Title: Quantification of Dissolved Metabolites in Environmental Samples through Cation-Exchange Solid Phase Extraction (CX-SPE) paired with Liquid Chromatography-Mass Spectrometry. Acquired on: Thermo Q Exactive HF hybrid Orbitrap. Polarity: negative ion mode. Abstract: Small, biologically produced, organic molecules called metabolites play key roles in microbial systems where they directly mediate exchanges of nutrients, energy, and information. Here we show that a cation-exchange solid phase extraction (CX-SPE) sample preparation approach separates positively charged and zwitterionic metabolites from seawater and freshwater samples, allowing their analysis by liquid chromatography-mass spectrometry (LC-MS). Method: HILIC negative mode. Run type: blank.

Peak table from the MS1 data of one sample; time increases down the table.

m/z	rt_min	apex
156.056	5.35	9.0e4
115.029	5.35	8.8e4
211.074	5.35	6.3e4
237.090	5.35	6.0e4
147.031	5.35	5.3e4
199.062	5.35	4.9e4
199.073	5.38	6.3e4
229.063	5.40	6.5e4
285.271	5.40	4.7e4
206.013	5.40	4.6e4
178.062	5.40	3.7e4
61.115	5.42	1.2e5
134.864	5.42	1.1e5
221.155	5.42	6.0e4
162.959	5.43	5.7e4
420.170	5.43	4.6e4
257.240	5.43	4.2e4
167.053	5.45	1.3e5
61.027	5.45	7.6e4
228.205	5.45	4.3e4
386.182	5.45	3.8e4
104.024	5.46	8.6e4
191.057	5.46	5.4e4
150.030	5.46	4.9e4
90.027	5.48	6.4e4
107.024	5.54	2.6e5
187.062	5.54	1.6e5
79.029	5.54	1.0e5
96.008	5.54	1.0e5
109.051	5.54	8.4e4
98.035	5.54	8.3e4
134.059	5.54	7.9e4
152.046	5.54	7.2e4
84.027	5.54	6.6e4
117.045	5.54	6.3e4
146.054	5.54	5.5e4
176.094	5.54	5.3e4
94.996	5.54	5.2e4
93.017	5.54	5.0e4
151.051	5.54	4.4e4
141.066	5.54	4.1e4
93.033	5.56	2.0e5
172.070	5.56	4.5e4
254.104	5.56	4.3e4
61.007	5.56	4.0e4
93.008	5.57	2.6e5
135.067	5.57	2.5e5
175.062	5.57	2.5e5
177.078	5.57	2.4e5
144.056	5.57	2.4e5
162.078	5.57	2.0e5
89.013	5.57	2.0e5
116.024	5.57	2.0e5
190.073	5.57	1.5e5
132.867	5.57	1.5e5
119.060	5.57	1.5e5
161.046	5.57	1.4e5
225.089	5.57	1.4e5
185.082	5.57	1.4e5
210.078	5.57	1.3e5
165.077	5.57	1.3e5
183.067	5.57	1.3e5
119.024	5.57	1.2e5
160.051	5.57	1.2e5
158.046	5.57	1.2e5
239.106	5.57	1.0e5
164.082	5.57	9.9e4
191.094	5.57	9.8e4
142.040	5.57	9.1e4
174.067	5.57	8.6e4
133.059	5.57	8.5e4
204.089	5.57	8.3e4
137.046	5.57	7.6e4
120.019	5.57	7.4e4
203.093	5.57	7.2e4
182.047	5.57	7.0e4
84.044	5.57	7.0e4
237.089	5.57	7.0e4
227.105	5.57	7.0e4
201.089	5.57	6.7e4
164.046	5.57	6.6e4
197.083	5.57	6.6e4
140.046	5.57	6.5e4
189.089	5.57	6.5e4
123.019	5.57	6.5e4
176.082	5.57	6.2e4
149.083	5.57	5.7e4
147.056	5.57	5.6e4
179.057	5.57	5.4e4
112.039	5.57	5.4e4
93.045	5.57	5.2e4
82.960	5.57	5.1e4
147.031	5.57	5.1e4
226.010	5.57	5.0e4
231.100	5.57	4.3e4
103.029	5.57	4.2e4
211.912	5.57	4.1e4
218.105	5.57	4.1e4
176.046	5.57	4.1e4
207.050	5.57	4.0e4
135.035	5.57	3.9e4
158.054	5.57	3.8e4
382.207	5.57	3.6e4
61.115	5.59	1.6e5
211.277	5.59	6.0e4
167.053	5.60	1.1e5
188.939	5.60	7.0e4
126.904	5.60	4.0e4
115.050	5.60	3.9e4
198.078	5.62	2.1e5
158.072	5.62	9.5e4
228.070	5.62	5.6e4
147.019	5.62	5.2e4
61.004	5.62	4.7e4
63.961	5.62	3.7e4
96.056	5.64	2.1e5
67.029	5.64	1.8e5
117.020	5.64	5.3e4
146.046	5.64	5.2e4
93.020	5.64	4.5e4
205.073	5.64	4.4e4
135.019	5.64	3.6e4
212.132	5.65	9.1e4
191.009	5.65	7.4e4
135.030	5.65	6.4e4
139.050	5.65	6.2e4
224.013	5.67	1.2e5
312.172	5.67	4.7e4
108.995	5.67	4.3e4
92.049	5.68	1.5e5
101.023	5.68	1.3e5
138.066	5.70	2.6e5
108.019	5.70	2.3e5
134.071	5.70	1.8e5
149.046	5.70	1.7e5
69.008	5.70	1.6e5
76.987	5.70	1.5e5
202.073	5.70	1.4e5
160.062	5.70	1.2e5
76.003	5.70	7.4e4
155.035	5.70	6.9e4
188.057	5.70	6.8e4
215.093	5.70	3.9e4
87.008	5.71	1.7e5
61.998	5.71	8.4e4
215.010	5.73	6.5e4
215.129	5.73	5.4e4
127.075	5.73	4.3e4
265.157	5.73	4.2e4
183.004	5.75	1.4e5
61.027	5.75	8.4e4
199.062	5.75	4.0e4
78.973	5.76	5.3e4
147.030	5.76	3.6e4
116.933	5.79	2.3e5
101.060	5.79	1.6e5
167.053	5.79	1.2e5
212.017	5.79	7.2e4
137.940	5.81	1.9e5
61.115	5.81	1.5e5
136.862	5.81	4.8e4
99.044	5.81	4.1e4
125.899	5.82	5.9e4
239.113	5.82	4.5e4
109.941	5.82	3.8e4
61.017	5.84	7.2e4
171.831	5.84	6.4e4
164.035	5.86	1.1e5
166.014	5.86	4.7e4
167.053	5.87	1.1e5
113.060	5.87	4.7e4
154.014	5.89	4.5e4
139.965	5.89	4.5e4
226.181	5.89	4.1e4
215.068	5.89	4.0e4
116.024	5.90	3.0e5
146.072	5.90	2.6e5
172.062	5.90	2.5e5
135.067	5.90	2.5e5
198.078	5.90	2.4e5
162.078	5.90	2.4e5
189.078	5.90	2.3e5
149.046	5.90	2.2e5
134.071	5.90	2.0e5
121.040	5.90	1.9e5
133.040	5.90	1.7e5
183.067	5.90	1.6e5
190.073	5.90	1.6e5
174.078	5.90	1.6e5
202.073	5.90	1.6e5
135.056	5.90	1.5e5
210.078	5.90	1.3e5
119.024	5.90	1.3e5
216.089	5.90	1.2e5
148.062	5.90	1.1e5
191.093	5.90	1.1e5
142.040	5.90	9.9e4
237.089	5.90	9.8e4
110.043	5.90	9.6e4
115.029	5.90	9.5e4
